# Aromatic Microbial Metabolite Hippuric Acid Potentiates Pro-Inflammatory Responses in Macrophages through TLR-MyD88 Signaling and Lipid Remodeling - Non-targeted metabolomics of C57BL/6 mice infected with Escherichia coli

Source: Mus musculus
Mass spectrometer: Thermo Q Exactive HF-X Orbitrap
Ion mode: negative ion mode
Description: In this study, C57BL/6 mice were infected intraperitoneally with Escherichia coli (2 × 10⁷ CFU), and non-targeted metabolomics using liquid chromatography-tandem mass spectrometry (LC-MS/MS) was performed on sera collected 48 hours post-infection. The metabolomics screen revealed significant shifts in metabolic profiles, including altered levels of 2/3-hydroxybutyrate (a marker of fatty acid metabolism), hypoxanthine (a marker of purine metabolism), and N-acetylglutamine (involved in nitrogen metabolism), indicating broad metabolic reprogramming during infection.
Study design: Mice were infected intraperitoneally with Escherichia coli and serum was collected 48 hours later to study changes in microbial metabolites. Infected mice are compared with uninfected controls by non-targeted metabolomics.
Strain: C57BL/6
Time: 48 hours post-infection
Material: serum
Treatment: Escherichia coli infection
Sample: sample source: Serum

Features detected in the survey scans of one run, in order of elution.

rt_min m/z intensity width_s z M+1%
1.25 297.153 1.7e6 10 - -
1.25 70.817 1.7e6 4 - -
1.25 349.242 1.6e6 6 - -
1.25 449.364 1.4e6 11 - -
1.25 885.552 1.3e6 7 1 56
1.25 434.237 1.2e6 11 - -
1.25 212.178 1.2e6 8 - -
1.25 388.253 1.1e6 6 - -
1.25 259.199 1.1e6 12 - -
1.25 246.192 1.1e6 10 - -
1.25 309.174 1.0e6 6 - -
1.25 233.184 9.1e5 15 - -
1.25 501.396 8.9e5 6 - -
1.27 307.155 2.4e6 7 - -
1.27 75.009 2.4e6 20 - -
1.27 237.186 2.2e6 8 - -
1.27 239.202 1.9e6 13 - -
1.27 447.348 1.9e6 11 - -
1.27 235.170 1.7e6 12 - -
1.27 432.222 1.7e6 7 - -
1.27 507.235 1.6e6 9 - -
1.27 477.395 1.4e6 7 - -
1.27 232.176 1.4e6 9 - -
1.27 473.283 1.1e6 11 - -
1.27 81.810 1.1e6 9 - -
1.27 315.137 1.1e6 10 - -
1.27 341.270 1.1e6 11 - -
1.27 231.168 1.1e6 7 - -
1.27 355.264 1.0e6 10 - -
1.27 463.343 8.1e5 4 - -
1.27 70.061 8.1e5 9 - -
1.27 353.200 8.0e5 7 - -
1.27 260.709 6.5e5 6 - -
1.27 421.333 5.5e5 7 - -
1.29 267.197 3.4e6 10 1 26
1.29 344.154 3.1e6 6 - -
1.29 345.244 2.2e6 9 - -
1.29 70.817 2.1e6 8 - -
1.29 70.564 2.0e6 8 - -
1.29 70.564 1.7e6 9 - -
